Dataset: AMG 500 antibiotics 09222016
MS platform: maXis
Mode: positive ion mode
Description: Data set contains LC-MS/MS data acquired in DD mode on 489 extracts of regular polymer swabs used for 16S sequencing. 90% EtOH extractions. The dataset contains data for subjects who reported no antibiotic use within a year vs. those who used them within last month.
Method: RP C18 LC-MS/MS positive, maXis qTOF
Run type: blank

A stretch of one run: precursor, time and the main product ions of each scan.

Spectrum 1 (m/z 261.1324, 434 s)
mz,intensity
259.122,8
261.129,100

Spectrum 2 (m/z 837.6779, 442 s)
mz,intensity
311.297,4
312.299,4
313.299,1
553.404,1
833.732,1
834.735,1
837.680,100

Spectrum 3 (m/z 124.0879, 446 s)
mz,intensity
83.061,12
124.086,100

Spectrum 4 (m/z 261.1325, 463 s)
mz,intensity
166.062,8
186.083,4
199.103,6
203.107,5
214.229,11
259.118,11
261.134,100

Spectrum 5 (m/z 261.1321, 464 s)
mz,intensity
89.061,6
176.085,6
243.096,6
245.975,4
259.115,10
261.132,100

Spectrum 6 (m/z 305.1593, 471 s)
mz,intensity
203.878,13
248.877,10
250.209,6
250.903,8
303.146,94
303.291,14
303.324,9
305.160,100

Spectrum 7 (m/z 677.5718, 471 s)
mz,intensity
87.045,2
93.070,2
114.087,1
163.149,2
192.004,2
215.144,2
235.161,2
248.148,2
292.232,2
299.213,2
308.297,2
321.157,2
321.320,2
325.064,2
338.353,2
656.648,2
675.649,2
677.571,100

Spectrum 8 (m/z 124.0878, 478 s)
mz,intensity
83.051,4
124.088,100

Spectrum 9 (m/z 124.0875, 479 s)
mz,intensity
81.072,7
83.061,6
124.089,100

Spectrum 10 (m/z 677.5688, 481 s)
mz,intensity
111.116,2
117.085,2
145.081,2
149.132,4
180.175,2
214.170,2
272.071,3
282.278,4
311.289,2
373.305,2
401.350,2
552.861,2
605.503,2
631.563,2
660.651,2
675.431,2
675.538,2
677.572,100

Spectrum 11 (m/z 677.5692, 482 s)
mz,intensity
111.087,2
117.093,3
135.120,2
181.091,2
190.154,2
205.200,2
216.066,2
221.204,2
232.077,2
283.265,2
299.259,2
309.282,2
327.230,2
525.939,2
611.801,1
673.681,2
675.600,2
677.570,100

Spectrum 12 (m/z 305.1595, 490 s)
mz,intensity
135.117,10
212.235,11
300.723,6
302.283,5
303.142,31
303.229,9
303.306,6
305.157,100

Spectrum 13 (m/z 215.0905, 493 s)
mz,intensity
76.062,5
109.099,8
169.122,14
174.181,10
215.089,100

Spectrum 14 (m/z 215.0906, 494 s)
mz,intensity
107.084,10
172.113,5
215.091,100

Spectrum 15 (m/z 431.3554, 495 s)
mz,intensity
95.090,5
98.984,100
99.118,5
103.041,5
116.993,5
119.087,6
135.079,7
151.080,7
165.057,7
165.094,21
167.071,33
179.071,9
207.092,5
221.122,15
291.196,5
337.327,8
429.369,11
431.352,24

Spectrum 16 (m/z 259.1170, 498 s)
mz,intensity
79.056,11
139.077,7
143.127,8
200.107,5
240.203,3
240.228,7
259.115,100

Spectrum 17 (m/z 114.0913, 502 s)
mz,intensity
113.071,14
114.093,100
114.161,5

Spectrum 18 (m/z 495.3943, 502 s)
mz,intensity
85.098,5
87.044,4
98.985,100
100.987,3
109.101,3
117.000,9
152.067,3
163.146,5
192.108,4
229.052,4
251.210,5
260.178,5
267.172,10
289.258,3
382.182,3
426.857,4
435.365,13
453.332,8

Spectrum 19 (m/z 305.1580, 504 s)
mz,intensity
87.044,10
244.171,13
264.116,10
303.142,89
305.158,100

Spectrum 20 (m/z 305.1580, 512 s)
mz,intensity
165.092,15
179.028,4
200.103,12
259.891,27
303.089,15
303.145,100
305.159,97

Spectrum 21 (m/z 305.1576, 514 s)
mz,intensity
133.964,7
153.008,4
156.048,6
173.133,4
187.915,5
203.107,6
216.077,5
225.098,6
283.911,4
303.142,43
303.291,6
305.159,100

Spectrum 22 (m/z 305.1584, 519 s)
mz,intensity
81.068,10
95.015,6
113.060,19
115.057,9
123.116,8
199.172,9
233.123,6
285.072,6
303.140,43
305.157,100

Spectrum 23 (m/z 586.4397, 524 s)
mz,intensity
147.121,17
226.094,11
250.062,19
283.266,26
306.130,28
311.295,75
346.345,11
362.190,20
418.251,74
419.260,17
474.317,74
475.318,15
530.312,8
530.378,67
531.387,19
584.476,8
584.563,68
586.444,100

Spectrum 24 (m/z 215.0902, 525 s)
mz,intensity
81.067,5
91.054,5
121.027,3
121.077,8
174.105,8
215.091,100

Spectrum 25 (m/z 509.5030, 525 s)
mz,intensity
80.974,11
85.102,11
226.221,30
243.243,10
253.266,26
254.251,100
255.255,21
271.280,39
281.293,28
282.278,72
283.288,18
299.306,58
300.312,30
303.963,11
491.486,12
506.532,12
507.325,12
509.500,78

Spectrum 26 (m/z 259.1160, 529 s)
mz,intensity
90.964,8
177.102,5
230.243,8
235.883,6
240.189,5
240.230,5
259.117,100

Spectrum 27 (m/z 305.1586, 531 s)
mz,intensity
197.108,6
200.052,8
244.167,6
303.103,23
303.142,52
305.156,100

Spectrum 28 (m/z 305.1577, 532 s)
mz,intensity
83.086,11
113.057,15
225.041,8
245.099,9
259.175,7
300.777,4
303.147,8
303.182,11
305.156,100

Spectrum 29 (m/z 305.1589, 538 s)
mz,intensity
149.132,16
167.104,15
189.054,8
200.176,10
227.115,11
303.113,17
303.142,31
303.223,16
305.163,100

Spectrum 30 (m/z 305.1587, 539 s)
mz,intensity
85.067,10
85.099,7
113.064,4
205.190,9
229.097,9
260.079,4
260.161,3
262.038,8
303.141,40
305.159,100

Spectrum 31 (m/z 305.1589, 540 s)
mz,intensity
146.103,10
302.307,3
303.137,44
303.260,10
303.292,7
305.156,100

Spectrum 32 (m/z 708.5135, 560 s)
mz,intensity
251.047,11
327.079,28
328.082,7
383.141,12
384.144,8
439.205,34
440.208,9
495.266,66
496.271,18
497.275,3
551.331,16
552.334,7
607.391,25
608.396,9
663.456,100
664.457,35
665.456,8
708.509,12

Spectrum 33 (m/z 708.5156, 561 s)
mz,intensity
85.101,12
327.073,34
328.086,7
383.143,31
439.203,55
444.348,7
495.266,80
496.272,37
519.903,22
551.332,18
552.328,8
564.657,8
607.391,8
608.391,12
633.528,8
663.448,100
664.456,48
708.517,9

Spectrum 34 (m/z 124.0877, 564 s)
mz,intensity
81.435,9
124.088,100

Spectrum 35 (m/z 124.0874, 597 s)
mz,intensity
83.060,7
124.087,100

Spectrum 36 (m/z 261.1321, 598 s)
mz,intensity
141.075,11
241.155,14
259.112,20
259.208,11
261.130,100

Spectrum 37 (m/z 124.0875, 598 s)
mz,intensity
83.057,11
124.087,100

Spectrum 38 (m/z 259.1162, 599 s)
mz,intensity
155.977,20
220.100,13
257.302,12
259.115,100

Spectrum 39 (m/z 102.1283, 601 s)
mz,intensity
101.073,52
102.130,100

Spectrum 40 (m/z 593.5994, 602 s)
mz,intensity
282.283,5
299.320,2
309.328,13
310.313,100
311.313,16
327.337,33
328.342,12
338.349,4
556.458,2
593.602,47

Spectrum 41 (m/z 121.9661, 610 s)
mz,intensity
90.948,6
99.951,6
103.955,10
110.017,10
112.020,8
114.987,11
119.036,8
121.966,100

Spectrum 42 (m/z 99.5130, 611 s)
mz,intensity
87.001,10
87.098,4
88.004,6
96.011,44
97.010,100
98.008,6

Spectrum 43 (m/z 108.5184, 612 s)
mz,intensity
85.058,25
86.006,11
87.004,54
88.006,14
89.965,11
92.968,15
95.010,16
96.010,85
97.011,100
97.951,15
105.015,12
105.093,25
106.015,16

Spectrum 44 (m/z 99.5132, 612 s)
mz,intensity
79.000,5
87.005,28
88.005,18
90.948,6
92.946,3
96.010,26
97.010,100
97.097,3
98.008,7

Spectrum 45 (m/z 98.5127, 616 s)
mz,intensity
78.003,2
79.018,2
82.999,4
86.007,17
87.005,84
88.017,3
88.952,2
89.946,3
90.009,3
90.949,13
93.966,3
95.013,16
96.010,100
96.081,4
97.011,32

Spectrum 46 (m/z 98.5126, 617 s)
mz,intensity
86.007,23
87.005,71
88.023,2
89.008,3
89.955,4
90.948,4
93.007,4
95.012,9
96.010,100
96.059,4
97.011,22

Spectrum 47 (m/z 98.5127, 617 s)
mz,intensity
77.999,8
82.997,3
83.999,5
86.008,13
87.004,77
87.066,4
87.072,5
88.003,6
88.955,4
88.970,3
95.011,12
96.010,100
97.009,9

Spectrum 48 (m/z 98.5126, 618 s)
mz,intensity
86.005,7
87.005,81
88.026,6
88.952,3
90.947,3
95.013,10
96.010,100
97.010,18

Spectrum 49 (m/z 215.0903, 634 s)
mz,intensity
84.960,24
90.903,14
123.026,11
126.968,15
128.989,12
141.185,22
145.969,11
149.943,28
157.976,11
168.924,15
169.932,22
179.949,15
190.973,16
201.923,14
203.899,14
203.944,19
204.949,11
215.090,100

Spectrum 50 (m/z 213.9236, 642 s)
mz,intensity
84.960,53
102.974,23
114.961,19
120.981,13
131.929,16
133.912,16
148.978,21
155.978,15
160.977,16
162.010,27
169.930,16
183.915,15
186.940,14
188.950,17
197.122,17
201.924,28
203.936,41
213.921,100

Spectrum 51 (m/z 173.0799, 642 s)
mz,intensity
84.961,9
89.938,40
103.952,9
104.010,11
123.975,10
125.962,46
126.974,16
130.967,38
137.061,12
137.965,9
141.965,8
143.976,23
148.978,100
149.980,9
150.013,45
155.976,45
168.013,15
173.079,26

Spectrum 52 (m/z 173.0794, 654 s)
mz,intensity
89.940,21
90.903,26
113.940,15
118.944,18
119.955,19
125.962,23
128.988,26
129.993,13
130.965,22
132.008,29
132.966,14
148.901,15
148.976,100
149.941,39
150.014,42
154.959,18
167.953,15
173.078,86

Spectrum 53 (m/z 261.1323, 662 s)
mz,intensity
113.962,13
131.974,13
141.962,13
155.987,11
195.999,5
198.116,12
200.977,6
205.195,6
210.900,10
214.919,19
224.876,12
235.084,16
236.992,8
244.180,18
252.890,11
255.908,10
256.060,10
261.131,100

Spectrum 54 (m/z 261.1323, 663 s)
mz,intensity
130.979,11
198.913,16
213.883,8
224.022,4
224.879,9
245.225,7
255.012,11
259.106,6
261.133,100

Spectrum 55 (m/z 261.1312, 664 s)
mz,intensity
84.960,95
113.958,71
136.954,81
166.970,93
179.005,50
196.919,76
232.098,74
236.912,100
237.910,95
242.145,50
249.856,69
255.915,40
256.974,40
259.115,95

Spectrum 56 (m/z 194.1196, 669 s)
mz,intensity
81.066,5
89.060,21
107.048,33
107.958,37
114.971,8
116.003,12
118.941,11
124.961,15
135.045,19
136.954,13
149.992,13
151.951,12
152.953,13
169.961,24
187.971,12
194.118,100

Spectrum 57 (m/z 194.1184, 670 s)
mz,intensity
74.955,12
88.047,13
89.055,9
107.959,25
109.962,14
124.968,11
135.045,100
141.962,16
148.986,18
151.951,16
152.932,17
168.949,29
175.097,12
187.934,12
189.924,10
194.115,84

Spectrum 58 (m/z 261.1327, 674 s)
mz,intensity
84.960,8
153.949,4
154.930,8
156.974,8
164.067,9
201.164,11
219.970,5
233.906,12
238.885,7
249.912,5
256.869,5
259.112,22
259.162,10
261.131,100

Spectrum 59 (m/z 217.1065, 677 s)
mz,intensity
113.965,4
132.968,9
133.925,4
140.990,6
151.939,21
156.975,10
168.993,8
169.950,6
171.942,6
178.999,9
210.971,8
217.104,100

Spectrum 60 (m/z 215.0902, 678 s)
mz,intensity
117.957,10
126.927,13
131.932,14
132.927,4
133.924,7
141.998,7
149.941,35
151.940,4
158.927,6
167.946,8
169.958,10
172.954,16
173.952,7
174.944,4
188.922,8
190.968,5
194.871,8
215.093,100

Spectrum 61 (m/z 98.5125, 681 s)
mz,intensity
78.001,7
82.996,6
86.008,26
87.003,35
90.948,6
95.011,8
96.010,100
97.008,7

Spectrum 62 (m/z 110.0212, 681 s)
mz,intensity
86.006,19
87.004,100
90.947,11
94.980,10
95.012,13
95.121,9
96.010,73
96.049,3
98.981,17
105.010,20
108.015,14

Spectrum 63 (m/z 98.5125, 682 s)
mz,intensity
77.001,9
86.007,12
87.004,78
95.014,14
96.009,100

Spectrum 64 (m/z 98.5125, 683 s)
mz,intensity
82.995,7
86.010,11
86.951,5
86.986,8
87.004,22
88.004,10
90.945,6
96.010,100

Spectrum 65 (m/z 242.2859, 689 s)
mz,intensity
137.009,5
153.124,13
213.893,9
242.287,100

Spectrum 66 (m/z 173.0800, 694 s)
mz,intensity
86.062,8
90.096,10
128.147,12
130.963,8
132.005,5
132.100,6
150.951,5
173.080,100

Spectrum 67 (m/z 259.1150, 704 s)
mz,intensity
185.939,7
227.870,6
231.909,7
240.249,5
259.116,100

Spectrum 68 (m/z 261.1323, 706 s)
mz,intensity
119.090,8
139.077,15
210.901,6
231.896,11
249.891,15
259.169,14
261.135,100

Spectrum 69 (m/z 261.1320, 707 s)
mz,intensity
250.114,11
259.109,11
261.134,100

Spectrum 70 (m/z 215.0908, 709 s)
mz,intensity
83.086,9
85.100,5
121.025,9
125.055,10
171.098,9
215.092,100

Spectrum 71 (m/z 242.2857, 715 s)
mz,intensity
85.100,17
99.120,5
100.117,3
127.117,4
155.088,3
225.183,3
242.286,100

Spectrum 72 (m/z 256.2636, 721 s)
mz,intensity
88.074,5
95.088,8
111.123,11
130.058,5
186.940,7
214.224,15
239.149,8
256.265,100

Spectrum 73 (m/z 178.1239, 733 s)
mz,intensity
91.059,16
119.050,47
144.982,14
178.124,100

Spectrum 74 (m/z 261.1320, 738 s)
mz,intensity
177.979,7
190.879,5
199.167,6
230.255,7
261.131,100
